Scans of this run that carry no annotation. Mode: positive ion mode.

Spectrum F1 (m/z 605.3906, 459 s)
131.0662   159, 320.0008   122, 328.2357   116, 421.8494   110, 424.3273   113, 569.3781   267, 569.8892   241, 570.3679   163, 603.3738   192, 605.3842   999

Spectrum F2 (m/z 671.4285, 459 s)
80.0578   43, 108.0931   41, 175.1367   74, 275.1168   44, 439.3016   46, 642.4252   55, 642.9255   66, 643.4253   39, 668.4127   62, 671.4265   999

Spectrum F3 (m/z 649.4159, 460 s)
108.0868   31, 123.0778   34, 292.2250   34, 405.2108   40, 613.4026   71, 613.8381   34, 613.9045   60, 620.4012   95, 647.4312   66, 649.4133   999

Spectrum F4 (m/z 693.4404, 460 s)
99.0876   39, 220.9278   39, 233.1792   43, 274.9727   39, 436.2196   53, 551.2834   48, 634.4181   39, 664.9350   39, 685.2901   39, 693.4373   999

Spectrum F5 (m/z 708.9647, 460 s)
108.0849   114, 223.1732   93, 244.9338   96, 279.0854   99, 320.8585   95, 333.9219   95, 532.7897   92, 705.9526   99, 707.2578   100, 708.9670   999

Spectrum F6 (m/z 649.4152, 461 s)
108.0849   36, 117.0934   30, 255.1527   27, 348.1840   28, 613.4036   29, 620.4103   66, 620.9092   27, 621.4022   37, 647.4385   25, 649.4146   999

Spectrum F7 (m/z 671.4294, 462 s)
108.0849   49, 177.9767   35, 252.0787   41, 613.3902   35, 635.4128   36, 642.4257   100, 642.9228   44, 643.4335   39, 668.4072   52, 671.4280   999

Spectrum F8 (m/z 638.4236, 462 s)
87.0503   431, 103.0606   412, 104.0450   450, 147.0689   455, 355.2162   360, 405.2070   653, 463.2591   350, 521.2933   999, 553.5076   383, 579.3409   814

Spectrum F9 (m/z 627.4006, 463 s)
103.0423   22, 175.1338   23, 255.0636   18, 477.2709   17, 598.4003   71, 598.9009   31, 624.3841   22, 625.0541   21, 625.3798   18, 627.4016   999

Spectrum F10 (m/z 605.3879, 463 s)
118.1181   27, 301.1430   57, 307.2710   29, 317.1586   37, 375.1891   26, 569.3747   32, 576.3801   43, 576.8862   44, 596.8224   26, 605.3881   999

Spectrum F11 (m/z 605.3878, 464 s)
115.0742   29, 117.0911   26, 175.1316   24, 317.1534   31, 375.1963   27, 576.3817   95, 576.8867   49, 577.8732   21, 597.7287   21, 605.3872   999

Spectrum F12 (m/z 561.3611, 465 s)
124.0809   144, 132.9979   131, 311.1052   137, 395.0587   129, 525.3514   810, 525.8499   421, 526.3477   402, 539.4861   142, 558.3511   129, 561.3643   999

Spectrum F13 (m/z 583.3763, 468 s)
108.0930   41, 200.0752   42, 234.1866   39, 329.8760   39, 429.2838   53, 554.3737   114, 554.8717   87, 563.3906   45, 580.3602   42, 583.3716   999

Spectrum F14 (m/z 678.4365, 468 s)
90.9810   105, 103.0442   93, 321.1108   97, 457.0386   100, 460.1762   94, 642.4194   332, 642.9250   190, 643.4154   124, 675.5714   98, 678.4325   999

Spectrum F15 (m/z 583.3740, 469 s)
301.1352   49, 345.1923   46, 389.2529   43, 499.2851   45, 528.3513   51, 554.3725   147, 554.8690   82, 559.0058   45, 575.6870   51, 583.3735   999

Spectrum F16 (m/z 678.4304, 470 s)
131.0691   88, 140.1549   80, 172.1140   89, 175.1315   81, 379.3381   101, 616.7361   88, 642.4191   122, 642.9213   168, 675.4417   80, 678.4343   999

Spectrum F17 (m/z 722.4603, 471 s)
233.1791   52, 319.1343   59, 327.2261   51, 529.6039   43, 628.7659   40, 686.4308   50, 693.4610   40, 694.4481   56, 720.8154   41, 722.4550   999

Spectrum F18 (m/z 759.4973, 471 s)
86.0993   62, 117.0914   94, 144.0793   65, 177.0518   56, 331.1732   55, 378.3319   70, 741.4499   73, 752.8527   67, 756.4965   63, 759.4954   999

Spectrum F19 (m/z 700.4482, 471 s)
100.0872   34, 108.0866   60, 117.0910   47, 186.1243   33, 226.9601   33, 291.2260   47, 327.2267   52, 373.2299   55, 671.4433   89, 700.4462   999

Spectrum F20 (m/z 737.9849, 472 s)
175.1375   76, 215.1417   55, 240.9207   49, 341.2148   60, 343.2227   62, 693.9750   47, 730.5316   47, 734.4646   61, 736.4609   50, 737.9840   999

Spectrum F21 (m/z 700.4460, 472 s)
87.0472   30, 117.0925   35, 226.9542   26, 327.2292   60, 333.1536   24, 373.2319   46, 664.9415   23, 671.4313   46, 672.4454   27, 700.4462   999

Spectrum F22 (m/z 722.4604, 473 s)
87.0453   62, 90.9791   59, 108.0929   88, 117.0950   65, 327.2316   66, 389.2505   73, 686.4140   72, 693.4630   63, 693.9718   95, 722.4606   999

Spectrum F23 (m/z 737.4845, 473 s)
89.0599   66, 157.1181   58, 160.1124   64, 204.0879   62, 370.2595   58, 437.1949   61, 734.4394   83, 735.4834   95, 735.5222   63, 737.4834   999

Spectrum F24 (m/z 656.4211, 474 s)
89.0590   17, 103.0411   44, 137.1051   25, 175.1340   22, 288.0828   18, 389.2411   20, 507.3123   20, 620.9022   17, 627.4234   43, 656.4190   999

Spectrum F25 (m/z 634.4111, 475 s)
87.0473   30, 99.0814   46, 103.0401   35, 117.0928   36, 313.2022   39, 542.0973   36, 575.8058   33, 605.3956   48, 605.9017   60, 634.4064   999

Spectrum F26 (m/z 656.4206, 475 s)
103.0399   34, 115.0775   23, 117.0947   58, 303.1410   27, 361.1821   44, 620.4152   26, 627.4119   31, 627.9287   38, 628.4219   27, 656.4213   999

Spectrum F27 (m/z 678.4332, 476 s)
89.0590   33, 117.0923   39, 305.2418   46, 351.2482   119, 352.2484   36, 359.2588   35, 579.3378   33, 649.4261   109, 649.9323   35, 678.4341   999

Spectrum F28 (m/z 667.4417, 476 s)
115.0779   596, 315.1817   682, 388.1892   503, 405.1982   999, 463.2493   571, 519.2650   664, 579.3328   682, 637.3668   862, 664.4172   552, 665.4090   726

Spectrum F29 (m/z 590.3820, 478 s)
203.1208   86, 223.1343   96, 337.1222   96, 461.2943   90, 532.6938   147, 554.3710   414, 554.8662   255, 555.3807   173, 555.8632   138, 590.3796   999

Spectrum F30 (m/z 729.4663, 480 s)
99.0836   115, 117.0984   141, 123.0976   120, 168.0673   115, 693.4531   251, 694.4312   141, 695.0402   148, 726.4662   110, 726.9654   248, 729.4666   999

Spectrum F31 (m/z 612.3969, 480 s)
95.0901   33, 97.0717   33, 99.0856   33, 240.9152   40, 487.3150   38, 583.3909   117, 583.8970   39, 584.3940   56, 592.0341   35, 612.3939   999

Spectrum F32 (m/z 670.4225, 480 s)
103.0767   110, 131.0758   185, 201.0750   113, 634.4083   296, 634.9085   268, 635.4178   115, 635.4850   134, 636.2305   116, 667.4692   119, 670.4191   999

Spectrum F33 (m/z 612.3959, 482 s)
97.0677   27, 175.1380   24, 312.8788   24, 343.2221   35, 389.2166   35, 445.1457   26, 505.3036   35, 583.3955   111, 583.8990   63, 612.3953   999

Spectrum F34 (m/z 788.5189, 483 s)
99.0843   46, 166.0907   42, 175.1337   50, 233.2023   47, 313.1942   68, 509.3061   46, 626.4069   46, 699.9334   48, 786.5206   50, 788.5177   999

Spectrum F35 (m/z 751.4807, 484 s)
108.0936   46, 117.0922   45, 133.0873   39, 175.1370   57, 349.2673   47, 609.3585   38, 722.4792   57, 722.9836   37, 749.9743   38, 751.4796   999

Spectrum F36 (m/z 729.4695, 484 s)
101.0961   27, 103.0394   26, 108.0848   29, 177.1103   26, 186.1299   42, 545.3522   25, 693.5570   27, 700.9664   30, 727.4578   35, 729.4660   999

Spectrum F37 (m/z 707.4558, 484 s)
108.0861   25, 175.1327   34, 337.1805   25, 373.2351   29, 405.2062   43, 482.8413   31, 662.4343   24, 678.4445   43, 678.9531   29, 707.4560   999

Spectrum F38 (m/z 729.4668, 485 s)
87.0471   33, 103.0406   69, 117.0917   47, 136.0899   18, 483.3258   18, 565.3075   18, 669.7525   19, 700.4683   24, 700.9655   40, 729.4676   999

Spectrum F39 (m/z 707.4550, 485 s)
108.0891   39, 117.0905   34, 137.1052   55, 175.1333   54, 278.9033   22, 637.3942   23, 678.4558   46, 678.9362   26, 679.4546   27, 707.4532   999

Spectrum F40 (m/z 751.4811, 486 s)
99.0795   80, 198.0976   51, 298.1569   54, 326.8894   62, 376.2585   72, 497.2970   50, 501.3438   50, 592.6278   57, 715.4584   54, 751.4812   999

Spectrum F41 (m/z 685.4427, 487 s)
175.1356   14, 303.1351   19, 419.2343   13, 477.2617   14, 593.3580   17, 656.4369   34, 656.9385   28, 657.4398   20, 677.7432   16, 685.4406   999

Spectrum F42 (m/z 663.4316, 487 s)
87.0476   53, 117.0948   35, 296.1969   31, 317.1638   28, 500.7879   28, 627.4332   28, 634.4155   65, 634.9338   35, 654.6993   29, 663.4291   999

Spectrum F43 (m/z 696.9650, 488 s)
103.0445   535, 175.1327   703, 289.1278   825, 331.2097   558, 347.1631   546, 405.2091   866, 463.2492   668, 521.2849   866, 579.3436   999, 695.4208   610

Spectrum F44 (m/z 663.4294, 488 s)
117.0910   26, 157.1241   25, 175.1303   30, 317.1584   34, 376.1973   24, 405.3109   18, 433.2455   23, 634.4218   60, 634.9263   20, 663.4292   999

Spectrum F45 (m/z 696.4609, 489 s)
87.0483   721, 103.0412   991, 108.0910   706, 347.1705   936, 463.2520   928, 656.9186   761, 663.4379   999, 663.9398   706, 693.4163   761, 694.9297   753

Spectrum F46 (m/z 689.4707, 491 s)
87.0446   108, 103.0403   130, 449.2715   154, 514.3132   132, 656.9289   171, 685.4412   181, 685.9453   999, 686.4449   636, 686.9457   179, 687.9199   110

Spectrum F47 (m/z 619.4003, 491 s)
108.0868   337, 240.9180   253, 331.9492   430, 332.9342   202, 477.9904   283, 540.0025   390, 558.0089   332, 583.3901   999, 583.8926   302, 619.3969   837

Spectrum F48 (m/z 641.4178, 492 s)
121.0134   51, 157.1009   54, 389.2055   66, 389.2487   79, 581.7087   98, 612.4128   117, 613.4045   81, 639.3820   61, 639.4177   82, 641.4142   999

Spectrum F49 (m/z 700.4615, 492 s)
186.1301   204, 256.0201   220, 327.2198   242, 501.3047   220, 663.4307   622, 663.7402   237, 663.9313   520, 664.9315   319, 670.4304   209, 700.4563   999

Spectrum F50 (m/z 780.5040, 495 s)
157.1009   35, 186.1364   36, 377.1700   39, 491.7855   34, 609.3350   40, 725.4288   34, 751.5093   48, 752.5124   60, 777.5084   36, 780.5015   999

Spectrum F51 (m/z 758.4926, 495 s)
88.9868   33, 103.0444   32, 117.1013   41, 177.1202   33, 233.1802   53, 391.1967   36, 447.2987   43, 729.4830   74, 755.4573   58, 758.4882   999

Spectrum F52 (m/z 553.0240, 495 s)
108.0849   165, 117.0930   188, 177.1158   161, 257.1890   165, 266.9103   163, 390.2497   165, 398.8344   177, 545.3591   208, 551.3636   174, 553.0229   999

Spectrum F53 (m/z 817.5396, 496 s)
115.0872   57, 175.1311   73, 217.1238   57, 255.2130   50, 371.2211   51, 424.1760   49, 809.9149   48, 814.5070   59, 816.0211   70, 817.5389   999

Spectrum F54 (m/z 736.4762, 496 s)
103.0396   35, 117.0928   61, 215.1569   24, 327.2349   27, 331.2062   24, 463.2497   26, 483.2914   30, 707.4835   24, 734.6488   23, 736.4750   999

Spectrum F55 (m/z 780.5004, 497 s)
87.0464   69, 89.0629   75, 115.0764   64, 117.0933   131, 131.0700   88, 186.1191   76, 233.1786   99, 747.4618   83, 751.5140   126, 780.5010   999

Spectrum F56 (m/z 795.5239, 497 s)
117.0983   38, 139.0324   42, 151.0677   45, 191.0960   46, 215.1449   41, 373.2303   56, 758.4885   51, 788.0613   40, 792.5047   66, 795.5234   999

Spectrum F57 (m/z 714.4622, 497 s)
99.0855   26, 115.0770   38, 117.0917   34, 157.1222   26, 175.1339   63, 361.1832   31, 535.3137   36, 711.4323   44, 712.4355   34, 714.4611   999

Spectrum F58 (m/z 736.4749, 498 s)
117.0945   44, 131.0722   20, 157.1242   20, 175.1360   23, 186.1206   28, 233.1731   53, 637.3688   29, 709.4501   20, 734.0333   26, 736.4758   999

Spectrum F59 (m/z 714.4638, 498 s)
108.0880   26, 117.0932   44, 175.1361   18, 222.9114   16, 278.8989   17, 361.1823   17, 507.3575   17, 685.4542   28, 706.9943   16, 714.4617   999

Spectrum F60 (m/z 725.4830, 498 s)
87.0464   620, 289.1327   661, 347.1678   922, 405.2084   881, 406.2194   635, 463.2603   999, 521.2950   579, 579.3347   686, 693.4518   589, 695.4216   953

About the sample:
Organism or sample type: Mus musculus
Instrument: maXis
Treatment: drinking water only (control)
Treatment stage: Post-treatment
Time: day after treatment: d8
Method: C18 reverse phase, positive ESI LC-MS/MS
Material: feces
